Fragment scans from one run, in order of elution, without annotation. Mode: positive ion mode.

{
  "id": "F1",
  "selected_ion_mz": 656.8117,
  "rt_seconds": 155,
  "peaks": {"337.023": 0.04, "338.026": 0.02, "339.035": 0.02, "394.091": 0.03, "469.116": 0.02, "525.175": 0.07, "526.186": 0.04, "527.183": 0.07, "581.242": 0.19, "582.247": 0.09, "583.246": 0.38, "637.304": 0.68, "638.315": 0.04, "639.310": 1.00, "640.315": 0.08, "648.302": 0.02, "654.329": 0.06, "656.810": 0.14}
}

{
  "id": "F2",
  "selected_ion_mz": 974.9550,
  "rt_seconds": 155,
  "peaks": {"525.184": 0.03, "581.238": 0.12, "583.249": 0.02, "637.306": 1.00, "638.315": 0.10, "639.308": 0.04, "639.329": 0.03, "641.321": 0.01, "654.336": 0.19, "655.326": 0.04, "656.336": 0.03, "657.344": 0.02, "659.285": 0.74, "660.279": 0.01, "966.423": 0.02, "966.459": 0.03, "966.932": 0.02, "974.954": 0.66}
}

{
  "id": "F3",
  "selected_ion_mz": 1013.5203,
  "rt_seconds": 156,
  "peaks": {"100.114": 0.03, "525.176": 0.02, "581.240": 0.12, "637.306": 1.00, "638.303": 0.02, "654.334": 0.24, "736.409": 0.99, "737.411": 0.02, "893.243": 0.01, "974.927": 0.08, "974.963": 0.01, "1013.520": 0.30}
}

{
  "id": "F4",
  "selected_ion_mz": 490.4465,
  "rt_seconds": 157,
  "peaks": {"83.088": 0.03, "100.113": 0.27, "133.084": 0.01, "195.124": 0.03, "309.208": 0.07, "310.217": 0.12, "369.235": 0.02, "370.234": 0.08, "391.349": 0.01, "430.239": 0.02, "490.446": 1.00}
}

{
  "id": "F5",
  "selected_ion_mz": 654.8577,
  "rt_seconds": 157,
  "peaks": {"337.024": 0.05, "393.085": 0.04, "469.118": 0.03, "525.179": 0.15, "526.184": 0.03, "581.242": 0.51, "582.247": 0.16, "637.305": 1.00, "638.309": 0.51}
}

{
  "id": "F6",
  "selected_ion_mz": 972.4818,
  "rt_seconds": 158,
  "peaks": {"525.178": 0.02, "581.242": 0.14, "637.305": 1.00, "638.307": 0.02, "654.332": 0.28, "972.480": 0.22}
}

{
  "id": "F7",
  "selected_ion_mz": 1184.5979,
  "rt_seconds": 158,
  "peaks": {"119.086": 0.03, "263.129": 0.01, "307.119": 0.02, "397.201": 0.05, "411.180": 0.04, "531.274": 1.00, "548.301": 0.09, "637.305": 0.14, "654.333": 0.05, "1184.596": 0.48}
}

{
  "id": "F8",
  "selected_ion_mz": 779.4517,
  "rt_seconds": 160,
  "peaks": {"119.087": 0.02, "133.066": 0.02, "143.118": 0.12, "143.155": 1.00, "462.242": 0.03, "494.241": 0.02, "617.440": 0.01, "628.293": 0.02, "657.433": 0.02, "659.291": 0.12, "719.256": 0.05, "719.280": 0.01, "719.298": 0.06, "719.320": 0.05, "719.345": 0.03, "719.444": 0.03, "738.240": 0.08, "762.370": 0.58}
}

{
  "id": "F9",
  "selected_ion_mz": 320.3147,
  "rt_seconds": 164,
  "peaks": {"57.074": 0.03, "63.045": 0.03, "71.087": 0.02, "85.100": 0.02, "88.114": 0.02, "89.061": 0.39, "98.977": 0.03, "107.072": 1.00, "177.023": 0.02, "200.058": 0.07, "219.052": 0.02, "237.132": 0.06, "237.172": 0.06, "261.129": 0.04, "278.156": 0.02, "303.147": 0.02, "303.291": 0.69, "320.316": 0.44}
}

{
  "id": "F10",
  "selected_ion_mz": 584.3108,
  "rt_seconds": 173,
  "peaks": {"107.049": 0.03, "131.084": 0.02, "147.081": 0.01, "159.080": 0.21, "175.016": 0.04, "219.178": 0.02, "231.079": 0.06, "253.121": 0.05, "256.299": 0.04, "483.197": 0.07, "539.258": 0.72, "539.299": 0.01, "567.470": 0.01, "584.313": 1.00}
}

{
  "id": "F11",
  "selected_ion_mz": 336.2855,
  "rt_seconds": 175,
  "peaks": {"55.059": 0.07, "84.085": 0.07, "100.109": 0.09, "113.063": 0.08, "149.072": 0.13, "152.041": 0.06, "157.061": 0.06, "209.152": 0.10, "235.137": 0.07, "253.113": 0.15, "253.138": 0.15, "253.174": 0.08, "295.171": 0.12, "319.170": 0.17, "336.284": 1.00}
}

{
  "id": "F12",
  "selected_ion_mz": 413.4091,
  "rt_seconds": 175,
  "peaks": {"83.084": 0.16, "88.116": 0.06, "100.113": 1.00, "101.117": 0.24, "133.064": 0.02, "190.992": 0.11, "231.094": 0.12, "247.057": 0.20, "301.138": 0.26, "314.301": 0.04, "326.290": 0.25, "396.358": 0.04}
}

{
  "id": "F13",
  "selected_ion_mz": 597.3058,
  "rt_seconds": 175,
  "peaks": {"59.063": 0.09, "256.300": 0.02, "269.140": 0.01, "281.247": 0.03, "317.272": 0.02, "455.134": 0.19, "535.145": 0.02, "537.282": 0.07, "537.310": 0.04, "561.492": 0.07, "562.491": 0.01, "597.308": 1.00}
}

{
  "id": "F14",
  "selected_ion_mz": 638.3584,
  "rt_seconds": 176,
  "peaks": {"83.084": 0.01, "100.113": 0.12, "159.080": 0.02, "253.122": 0.01, "483.189": 0.01, "525.174": 0.02, "526.177": 0.03, "539.259": 0.13, "553.263": 0.06, "578.385": 0.01, "582.235": 0.05, "582.252": 0.01, "582.278": 0.01, "621.302": 0.02, "636.340": 0.02, "638.362": 1.00}
}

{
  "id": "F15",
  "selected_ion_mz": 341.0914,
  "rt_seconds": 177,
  "peaks": {"152.065": 0.20, "165.071": 0.13, "251.046": 0.04, "296.958": 0.12, "341.090": 1.00}
}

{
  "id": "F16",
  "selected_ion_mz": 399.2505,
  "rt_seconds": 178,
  "peaks": {"57.072": 0.01, "74.098": 0.01, "83.086": 0.01, "88.122": 0.05, "98.985": 0.01, "100.119": 0.01, "124.990": 0.02, "143.011": 0.07, "199.072": 0.10, "199.080": 0.04, "256.966": 0.13, "299.170": 0.27, "338.969": 0.56, "338.991": 0.06, "381.316": 0.21, "399.247": 1.00}
}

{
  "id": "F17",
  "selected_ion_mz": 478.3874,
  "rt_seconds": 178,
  "peaks": {"88.078": 0.34, "88.114": 1.00, "297.114": 0.32, "358.013": 0.04, "371.100": 0.09, "450.201": 0.05, "460.185": 0.20, "478.381": 0.67}
}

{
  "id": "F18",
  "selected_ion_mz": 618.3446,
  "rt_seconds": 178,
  "peaks": {"88.077": 0.11, "88.113": 0.19, "119.086": 0.07, "133.064": 0.02, "161.132": 0.01, "235.146": 0.01, "237.160": 0.01, "243.106": 0.01, "263.129": 0.04, "307.113": 0.02, "397.202": 0.05, "411.180": 0.02, "435.175": 0.01, "531.275": 0.46, "545.291": 0.01, "573.329": 0.01, "616.376": 0.01, "618.351": 1.00}
}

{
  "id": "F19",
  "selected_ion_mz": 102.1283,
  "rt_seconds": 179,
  "peaks": {"57.071": 0.01, "58.068": 0.07, "60.048": 0.58, "60.084": 0.13, "61.070": 0.01, "74.098": 0.05, "84.085": 0.01, "102.130": 1.00}
}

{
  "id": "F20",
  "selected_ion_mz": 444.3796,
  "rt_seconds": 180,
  "peaks": {"59.064": 0.33, "100.111": 0.02, "324.230": 0.06, "399.261": 0.07, "427.214": 0.07, "427.282": 0.05, "427.303": 0.05, "444.377": 1.00}
}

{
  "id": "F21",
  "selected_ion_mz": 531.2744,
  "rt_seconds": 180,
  "peaks": {"91.056": 0.01, "117.069": 0.01, "119.086": 0.51, "129.053": 0.01, "133.066": 0.09, "135.082": 0.02, "157.101": 0.01, "217.121": 0.01, "235.147": 0.04, "237.164": 0.01, "243.105": 0.01, "261.110": 0.02, "263.128": 0.08, "279.118": 0.01, "307.116": 0.05, "397.202": 0.11, "411.175": 0.06, "531.275": 1.00}
}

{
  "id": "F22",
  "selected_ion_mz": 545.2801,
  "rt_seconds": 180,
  "peaks": {"98.985": 0.01, "131.033": 0.01, "144.947": 0.03, "165.031": 0.05, "183.041": 0.17, "229.002": 0.35, "379.107": 0.10, "397.188": 0.04, "435.167": 1.00, "545.276": 0.40}
}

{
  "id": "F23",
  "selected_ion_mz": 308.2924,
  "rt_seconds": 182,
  "peaks": {"83.034": 0.01, "84.042": 0.03, "84.083": 0.05, "88.112": 0.01, "127.091": 0.02, "169.098": 0.03, "207.070": 0.02, "207.114": 0.01, "209.120": 0.01, "224.138": 0.05, "308.293": 1.00}
}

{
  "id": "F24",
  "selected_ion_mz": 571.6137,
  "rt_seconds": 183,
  "peaks": {"58.066": 0.02, "100.112": 0.01, "256.300": 0.01, "268.298": 0.02, "286.311": 1.00, "287.308": 0.02, "287.326": 0.01, "377.345": 0.01, "377.355": 0.02, "378.345": 0.13, "390.349": 0.02, "444.346": 0.02, "518.458": 0.03, "536.472": 0.02, "554.362": 0.04, "554.392": 0.05, "554.488": 0.05, "571.612": 0.83}
}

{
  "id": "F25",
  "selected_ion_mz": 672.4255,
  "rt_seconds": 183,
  "peaks": {"100.112": 0.05, "119.083": 0.02, "133.064": 0.01, "133.098": 0.02, "161.132": 0.12, "256.302": 0.01, "263.127": 0.02, "286.314": 0.01, "307.125": 0.01, "397.201": 0.02, "411.185": 0.01, "439.244": 0.01, "453.225": 0.02, "559.053": 0.01, "573.318": 0.29, "637.159": 0.01, "654.409": 0.01, "672.424": 1.00}
}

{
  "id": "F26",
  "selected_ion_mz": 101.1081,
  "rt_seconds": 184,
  "peaks": {"53.042": 0.05, "54.044": 0.02, "55.056": 0.43, "56.061": 0.64, "59.062": 0.39, "60.048": 0.04, "83.087": 0.05, "84.091": 1.00}
}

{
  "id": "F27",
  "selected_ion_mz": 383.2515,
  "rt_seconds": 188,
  "peaks": {"323.225": 1.00, "324.227": 0.01, "341.238": 0.01, "383.255": 0.47}
}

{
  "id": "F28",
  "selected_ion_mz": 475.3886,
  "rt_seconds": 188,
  "peaks": {"59.064": 0.29, "85.106": 0.03, "148.997": 0.30, "181.945": 0.06, "307.112": 0.10, "327.293": 0.25, "332.136": 0.03, "363.170": 0.10, "392.235": 0.02, "419.235": 0.14, "434.178": 0.03, "434.206": 0.08, "443.249": 0.04, "473.866": 0.03, "475.386": 1.00}
}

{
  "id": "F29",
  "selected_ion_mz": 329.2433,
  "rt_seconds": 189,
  "peaks": {"59.063": 0.01, "98.986": 0.14, "174.991": 0.07, "176.990": 0.06, "251.001": 0.03, "252.999": 0.07, "270.143": 0.01, "329.243": 1.00}
}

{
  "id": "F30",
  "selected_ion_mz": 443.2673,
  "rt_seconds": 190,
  "peaks": {"309.209": 0.57, "323.226": 1.00, "324.227": 0.04, "360.194": 0.01, "383.249": 0.24, "383.288": 0.05}
}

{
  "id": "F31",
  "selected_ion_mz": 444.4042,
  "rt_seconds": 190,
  "peaks": {"55.057": 0.03, "59.062": 0.03, "59.068": 0.02, "83.088": 0.05, "100.113": 0.52, "120.966": 0.02, "199.070": 0.01, "309.212": 0.09, "310.214": 0.31, "315.186": 0.03, "323.197": 0.02, "323.227": 0.36, "324.229": 1.00, "341.238": 0.02, "383.250": 0.03, "384.250": 0.30, "399.253": 0.06, "444.400": 0.38}
}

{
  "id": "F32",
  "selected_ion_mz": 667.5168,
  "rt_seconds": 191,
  "peaks": {"88.077": 0.03, "88.113": 0.01, "309.209": 0.27, "323.227": 0.22, "327.218": 0.01, "365.226": 0.01, "365.256": 0.01, "383.251": 0.04, "607.396": 0.01, "607.497": 0.18, "667.518": 1.00}
}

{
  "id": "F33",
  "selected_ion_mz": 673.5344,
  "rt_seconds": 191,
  "peaks": {"328.200": 0.02, "329.166": 0.02, "329.243": 1.00, "367.285": 0.14, "389.264": 0.05, "574.334": 0.01, "574.402": 0.05, "613.493": 0.09, "673.533": 0.64}
}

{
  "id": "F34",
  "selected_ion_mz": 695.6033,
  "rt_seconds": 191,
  "peaks": {"350.197": 0.01, "350.309": 0.03, "351.309": 1.00, "580.540": 0.08, "635.388": 0.03, "635.471": 0.04, "695.600": 0.28}
}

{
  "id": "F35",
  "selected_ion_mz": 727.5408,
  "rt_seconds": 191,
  "peaks": {"309.209": 0.15, "323.227": 0.09, "383.245": 0.06, "401.263": 0.01, "443.267": 0.20, "607.493": 0.11, "667.516": 1.00, "689.500": 0.01, "727.541": 0.10}
}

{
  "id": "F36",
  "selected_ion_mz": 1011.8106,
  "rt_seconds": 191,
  "peaks": {"309.212": 0.04, "383.250": 0.02, "401.254": 0.01, "443.262": 0.01, "635.487": 0.02, "653.507": 0.04, "653.527": 0.01, "667.517": 0.86, "727.535": 0.10, "951.596": 0.01, "951.636": 0.01, "951.696": 0.02, "951.728": 0.02, "951.781": 0.01, "1011.807": 1.00}
}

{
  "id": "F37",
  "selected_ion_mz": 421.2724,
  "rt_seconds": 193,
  "peaks": {"113.001": 0.37, "143.154": 0.11, "169.026": 1.00, "198.957": 0.11, "256.969": 0.11, "257.001": 0.34, "269.982": 0.05, "300.990": 0.10, "309.206": 0.12, "314.003": 0.11, "321.128": 0.04, "321.146": 0.08, "326.042": 0.13, "338.203": 0.14, "338.963": 0.11, "339.199": 0.07, "339.211": 0.05, "361.049": 0.10}
}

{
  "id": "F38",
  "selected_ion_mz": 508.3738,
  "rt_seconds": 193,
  "peaks": {"88.078": 0.16, "88.113": 0.62, "100.112": 0.04, "220.121": 0.01, "297.282": 0.11, "323.105": 0.01, "328.211": 0.01, "388.261": 0.02, "435.231": 0.02, "448.267": 0.03, "491.237": 0.02, "491.398": 0.05, "508.376": 1.00}
}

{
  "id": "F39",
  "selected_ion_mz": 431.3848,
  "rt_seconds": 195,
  "peaks": {"57.073": 0.11, "147.115": 0.29, "161.038": 1.00, "181.162": 0.19, "227.167": 0.36, "332.297": 0.26, "348.204": 0.18, "413.320": 0.20}
}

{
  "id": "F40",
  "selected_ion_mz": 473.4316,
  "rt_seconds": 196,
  "peaks": {"59.062": 0.30, "88.077": 0.67, "88.114": 0.74, "100.113": 0.06, "163.149": 0.02, "330.081": 0.14, "413.252": 0.17, "413.266": 0.15, "413.298": 0.12, "456.224": 0.16, "473.429": 1.00}
}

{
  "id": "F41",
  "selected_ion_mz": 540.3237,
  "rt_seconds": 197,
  "peaks": {"88.081": 0.06, "88.112": 0.56, "327.199": 0.03, "540.319": 1.00}
}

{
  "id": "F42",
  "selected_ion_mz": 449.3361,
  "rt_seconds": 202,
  "peaks": {"59.063": 0.57, "147.110": 0.01, "147.122": 0.01, "148.064": 0.01, "181.008": 0.01, "196.994": 0.01, "241.058": 0.01, "308.182": 0.02, "350.213": 0.01, "366.193": 0.03, "367.287": 0.01, "389.250": 0.02, "414.330": 0.02, "431.905": 0.01, "432.324": 0.02, "432.346": 0.01, "449.337": 1.00}
}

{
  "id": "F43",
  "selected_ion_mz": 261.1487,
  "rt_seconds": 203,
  "peaks": {"98.975": 1.00, "99.978": 0.13, "99.990": 0.02, "140.002": 0.36, "141.003": 0.27, "141.024": 0.05, "149.076": 0.05, "158.997": 0.21, "159.032": 0.13, "159.995": 0.12, "160.036": 0.16, "201.064": 0.18, "219.120": 0.03, "219.131": 0.09}
}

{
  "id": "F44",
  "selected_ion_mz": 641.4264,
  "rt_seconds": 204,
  "peaks": {"59.062": 0.02, "203.149": 0.03, "219.174": 1.00, "286.309": 0.02, "458.387": 0.01, "458.406": 0.06, "581.250": 0.03, "582.378": 0.20, "605.207": 0.04, "624.411": 0.06, "641.435": 0.83}
}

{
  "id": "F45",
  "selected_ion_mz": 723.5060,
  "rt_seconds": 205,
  "peaks": {"83.085": 0.06, "100.114": 0.39, "240.967": 0.04, "723.510": 1.00}
}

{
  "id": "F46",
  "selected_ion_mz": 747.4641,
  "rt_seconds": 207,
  "peaks": {"163.112": 0.04, "177.092": 0.09, "276.099": 0.07, "356.351": 0.10, "357.355": 0.06, "382.127": 0.04, "400.149": 0.05, "438.201": 0.14, "456.220": 0.02, "506.194": 0.47, "544.239": 0.04, "562.257": 0.37, "600.293": 0.05, "618.319": 1.00, "674.377": 0.39, "687.186": 0.02, "730.444": 0.24, "747.471": 0.72}
}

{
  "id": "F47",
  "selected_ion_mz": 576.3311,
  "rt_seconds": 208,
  "peaks": {"119.086": 0.34, "133.070": 0.13, "135.076": 0.02, "199.110": 0.03, "243.102": 0.03, "263.127": 0.01, "277.103": 0.02, "307.113": 0.04, "355.265": 0.07, "397.201": 0.11, "397.211": 0.07, "411.175": 0.07, "477.341": 0.04, "531.266": 0.53, "531.286": 0.52, "558.442": 0.04, "559.283": 0.01, "576.331": 1.00}
}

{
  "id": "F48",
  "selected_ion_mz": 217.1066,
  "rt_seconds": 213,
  "peaks": {"88.114": 0.04, "98.976": 0.41, "100.078": 0.02, "144.018": 0.08, "155.075": 0.05, "157.016": 0.20, "158.016": 0.38, "173.074": 0.08, "199.096": 0.12, "217.105": 1.00}
}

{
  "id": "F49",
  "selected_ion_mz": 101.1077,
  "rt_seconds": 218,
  "peaks": {"54.047": 0.06, "55.057": 0.54, "56.061": 0.87, "59.064": 0.52, "60.046": 0.03, "83.088": 0.06, "84.091": 1.00, "85.963": 0.04}
}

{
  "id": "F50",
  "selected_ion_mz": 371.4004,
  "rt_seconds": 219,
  "peaks": {"59.064": 0.20, "88.077": 0.36, "88.114": 1.00, "100.112": 0.10, "101.060": 0.07, "102.084": 0.03, "111.050": 0.07, "129.052": 0.16, "147.066": 0.06, "241.181": 0.09, "259.195": 0.06, "267.001": 0.08, "270.116": 0.06, "281.043": 0.03, "311.150": 0.04, "354.181": 0.06, "355.071": 0.05, "371.399": 0.35}
}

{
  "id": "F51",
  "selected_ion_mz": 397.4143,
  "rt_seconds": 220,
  "peaks": {"59.067": 0.02, "83.088": 0.07, "88.109": 0.02, "88.115": 0.09, "100.112": 0.65, "101.059": 0.01, "101.110": 0.03, "113.075": 0.06, "237.115": 0.04, "285.166": 0.18, "298.317": 0.21, "310.178": 0.07, "310.260": 0.07, "337.239": 1.00, "337.275": 0.02, "379.310": 0.05, "380.238": 0.08, "397.411": 0.46}
}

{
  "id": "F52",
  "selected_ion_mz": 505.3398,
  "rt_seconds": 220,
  "peaks": {"59.062": 0.14, "59.067": 0.11, "505.343": 1.00}
}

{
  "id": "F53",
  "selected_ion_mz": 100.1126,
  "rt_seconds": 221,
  "peaks": {"53.043": 0.04, "54.893": 0.01, "55.058": 1.00, "83.088": 0.76, "100.114": 0.64}
}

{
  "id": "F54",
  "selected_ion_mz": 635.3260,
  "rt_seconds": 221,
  "peaks": {"100.116": 0.01, "163.110": 0.03, "219.173": 0.05, "223.051": 0.03, "271.206": 0.01, "279.111": 0.03, "297.129": 0.01, "335.180": 0.01, "361.086": 0.01, "361.105": 0.04, "411.083": 0.01, "467.126": 0.02, "467.144": 0.06, "519.117": 0.01, "523.177": 0.02, "523.207": 0.15, "579.262": 0.25, "635.326": 1.00}
}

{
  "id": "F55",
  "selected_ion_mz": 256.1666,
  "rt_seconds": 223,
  "peaks": {"54.940": 0.08, "59.051": 0.08, "89.063": 0.05, "105.032": 0.16, "113.952": 0.35, "127.086": 0.34, "131.966": 0.05, "154.083": 0.06, "154.977": 0.51, "155.044": 0.06, "163.075": 0.50, "173.129": 0.05, "196.922": 0.06, "197.092": 0.12, "214.153": 0.14, "215.036": 0.05, "239.137": 1.00, "256.166": 0.73}
}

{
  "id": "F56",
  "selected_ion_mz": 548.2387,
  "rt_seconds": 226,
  "peaks": {"100.111": 0.03, "117.037": 0.09, "133.010": 0.03, "159.085": 0.10, "175.058": 0.11, "175.080": 0.08, "191.056": 0.08, "207.026": 0.03, "217.125": 1.00, "266.995": 0.03, "267.006": 0.05, "291.145": 0.34, "355.069": 0.19, "365.156": 0.06, "365.185": 0.02, "489.262": 0.04, "531.211": 0.20, "531.275": 0.04}
}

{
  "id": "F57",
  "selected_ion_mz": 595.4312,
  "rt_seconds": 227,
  "peaks": {"59.062": 1.00, "100.114": 0.46, "119.084": 0.06, "217.154": 0.16, "279.232": 0.43, "280.231": 0.19, "488.053": 0.12, "535.167": 0.32, "535.222": 0.26, "535.352": 0.06, "560.490": 0.33, "578.357": 0.13}
}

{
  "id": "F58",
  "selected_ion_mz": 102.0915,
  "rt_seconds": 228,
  "peaks": {"58.069": 0.09, "60.048": 1.00, "60.085": 0.18, "72.083": 0.04, "74.099": 0.04, "84.085": 0.01, "102.094": 0.56}
}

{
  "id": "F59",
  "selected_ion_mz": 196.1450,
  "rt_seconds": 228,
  "peaks": {"54.942": 0.13, "55.949": 0.05, "69.963": 0.07, "71.946": 0.15, "112.047": 0.02, "113.952": 1.00, "113.990": 0.07, "154.978": 0.99}
}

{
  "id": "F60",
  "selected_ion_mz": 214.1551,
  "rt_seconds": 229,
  "peaks": {"85.037": 0.05, "85.046": 0.14, "113.038": 0.23, "113.952": 0.17, "127.086": 0.41, "155.085": 0.53, "172.994": 0.11, "197.127": 0.68, "214.158": 1.00}
}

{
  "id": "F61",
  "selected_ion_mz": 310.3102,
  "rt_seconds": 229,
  "peaks": {"70.066": 0.02, "72.083": 0.02, "84.089": 0.02, "100.115": 0.02, "142.120": 0.02, "149.025": 0.02, "166.126": 0.06, "177.095": 0.03, "181.087": 0.02, "183.117": 0.04, "208.114": 0.02, "209.129": 0.04, "223.103": 0.05, "227.179": 0.03, "237.122": 0.03, "250.225": 0.02, "293.169": 0.27, "310.313": 1.00}
}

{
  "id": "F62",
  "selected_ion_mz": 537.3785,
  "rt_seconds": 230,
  "peaks": {"69.037": 0.06, "88.114": 0.05, "111.050": 0.13, "119.084": 0.05, "129.054": 0.08, "147.065": 0.12, "282.052": 0.40, "385.293": 1.00, "403.302": 0.68, "403.318": 0.10, "504.097": 0.22}
}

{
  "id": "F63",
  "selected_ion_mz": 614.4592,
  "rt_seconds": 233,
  "peaks": {"133.060": 0.03, "133.084": 0.02, "177.090": 0.35, "281.011": 0.02, "281.245": 0.04, "317.265": 0.02, "411.214": 0.03, "415.236": 0.04, "415.246": 0.02, "429.232": 0.02, "453.336": 0.02, "489.041": 0.04, "489.061": 0.02, "536.175": 0.02, "561.508": 0.02, "597.298": 0.02, "597.383": 0.03, "614.459": 1.00}
}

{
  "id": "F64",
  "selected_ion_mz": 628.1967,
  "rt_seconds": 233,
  "peaks": {"149.044": 0.03, "207.031": 0.11, "223.062": 0.23, "241.077": 0.02, "266.997": 0.24, "281.051": 0.21, "297.081": 0.06, "324.985": 0.02, "341.015": 0.17, "355.070": 0.84, "371.100": 1.00, "389.104": 0.02, "389.119": 0.03, "429.089": 0.16, "445.117": 0.34, "593.151": 0.09, "611.165": 0.03, "628.192": 0.71}
}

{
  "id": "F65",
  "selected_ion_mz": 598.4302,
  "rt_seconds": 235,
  "peaks": {"273.253": 0.03, "286.318": 0.05, "318.182": 0.06, "405.373": 1.00, "429.376": 0.05, "447.388": 0.04, "470.365": 0.04, "527.474": 0.07, "538.316": 0.04, "545.390": 0.22, "545.507": 0.07, "563.380": 0.07, "563.509": 0.04, "581.267": 0.05, "581.381": 0.04, "581.511": 0.11, "581.534": 0.05, "598.426": 0.58}
}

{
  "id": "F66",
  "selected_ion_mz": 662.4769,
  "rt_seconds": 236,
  "peaks": {"83.090": 0.03, "100.106": 0.02, "100.115": 0.06, "552.257": 0.02, "602.405": 0.02, "617.179": 0.05, "621.421": 0.07, "644.415": 0.03, "645.377": 0.05, "662.475": 1.00}
}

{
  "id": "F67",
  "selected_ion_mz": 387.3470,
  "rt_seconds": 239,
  "peaks": {"59.063": 0.11, "74.098": 0.08, "85.066": 0.34, "88.113": 0.06, "131.079": 0.09, "173.128": 0.64, "202.066": 0.07, "215.027": 0.16, "228.101": 0.11, "238.973": 0.06, "324.324": 0.91, "327.077": 0.62, "328.192": 0.21, "369.330": 0.26, "369.346": 0.48, "370.125": 0.16, "370.327": 0.64, "387.341": 1.00}
}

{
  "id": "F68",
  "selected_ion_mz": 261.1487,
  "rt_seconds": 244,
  "peaks": {"54.991": 0.08, "88.084": 0.05, "98.977": 1.00, "99.013": 0.04, "99.980": 0.35, "123.080": 0.09, "140.002": 0.25, "141.005": 0.32, "141.041": 0.05, "158.997": 0.24, "159.015": 0.05, "159.031": 0.34, "159.083": 0.07, "159.998": 0.18, "160.035": 0.20, "174.126": 0.05, "177.071": 0.15, "201.057": 0.11}
}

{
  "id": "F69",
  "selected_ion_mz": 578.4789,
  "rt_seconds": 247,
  "peaks": {"100.112": 0.07, "153.052": 0.08, "165.091": 0.06, "348.179": 0.13, "404.239": 0.08, "417.374": 0.06, "419.352": 0.23, "460.294": 0.06, "460.315": 0.06, "461.360": 0.11, "479.197": 0.06, "479.371": 0.68, "495.301": 0.05, "525.465": 0.10, "543.464": 0.12, "543.493": 0.09, "561.486": 0.77, "578.484": 1.00}
}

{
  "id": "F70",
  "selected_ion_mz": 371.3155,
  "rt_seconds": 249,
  "peaks": {"55.056": 0.07, "59.064": 0.52, "71.092": 0.06, "83.057": 0.05, "100.110": 0.06, "101.061": 0.22, "111.048": 0.42, "129.055": 1.00, "147.066": 0.23, "202.058": 0.08, "222.995": 0.18, "224.149": 0.07, "241.186": 0.27, "259.181": 0.20, "272.210": 0.10, "354.207": 0.18, "355.073": 0.08, "371.311": 0.97}
}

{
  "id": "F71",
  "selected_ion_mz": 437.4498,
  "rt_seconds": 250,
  "peaks": {"100.115": 0.05, "149.024": 0.63, "150.029": 0.26, "167.036": 0.09, "168.040": 0.06, "256.966": 0.07, "262.156": 0.06, "279.165": 0.10, "280.164": 0.12, "338.345": 0.05, "350.208": 0.06, "350.339": 0.06, "377.207": 0.04, "377.235": 0.04, "379.226": 0.05, "392.288": 1.00, "419.365": 0.04, "420.346": 0.04}
}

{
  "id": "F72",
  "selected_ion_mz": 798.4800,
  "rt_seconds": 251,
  "peaks": {"100.115": 0.01, "119.085": 0.02, "149.025": 0.07, "167.035": 0.04, "184.073": 0.05, "261.147": 0.01, "279.158": 0.03, "391.285": 0.27, "431.232": 0.01, "699.371": 0.07, "699.426": 0.01, "711.344": 0.01, "739.475": 0.01, "780.523": 0.03, "780.559": 0.04, "780.585": 0.01, "795.935": 0.02, "798.473": 1.00}
}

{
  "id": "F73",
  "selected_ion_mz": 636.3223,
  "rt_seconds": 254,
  "peaks": {"117.009": 0.01, "417.217": 0.01, "533.219": 0.02, "563.230": 0.03, "589.281": 0.13, "619.293": 1.00, "636.318": 0.11}
}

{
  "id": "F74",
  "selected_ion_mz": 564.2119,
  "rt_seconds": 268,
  "peaks": {"117.035": 0.10, "133.017": 0.11, "159.085": 0.44, "175.062": 0.53, "207.035": 0.23, "233.101": 0.72, "249.075": 0.04, "266.999": 0.36, "281.048": 0.08, "307.118": 0.26, "355.066": 0.48, "371.105": 1.00, "423.084": 0.20, "504.025": 0.21, "547.327": 0.11, "564.206": 0.43}
}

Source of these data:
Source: Homo sapiens
Study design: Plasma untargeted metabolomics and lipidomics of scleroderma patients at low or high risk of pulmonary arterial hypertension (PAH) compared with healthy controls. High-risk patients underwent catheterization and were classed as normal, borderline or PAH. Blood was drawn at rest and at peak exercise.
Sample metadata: material: plasma; method: reversed-phase LC-MS, positive mode, QTOF; clinical group: healthy control; treatment: peak exercise
Project: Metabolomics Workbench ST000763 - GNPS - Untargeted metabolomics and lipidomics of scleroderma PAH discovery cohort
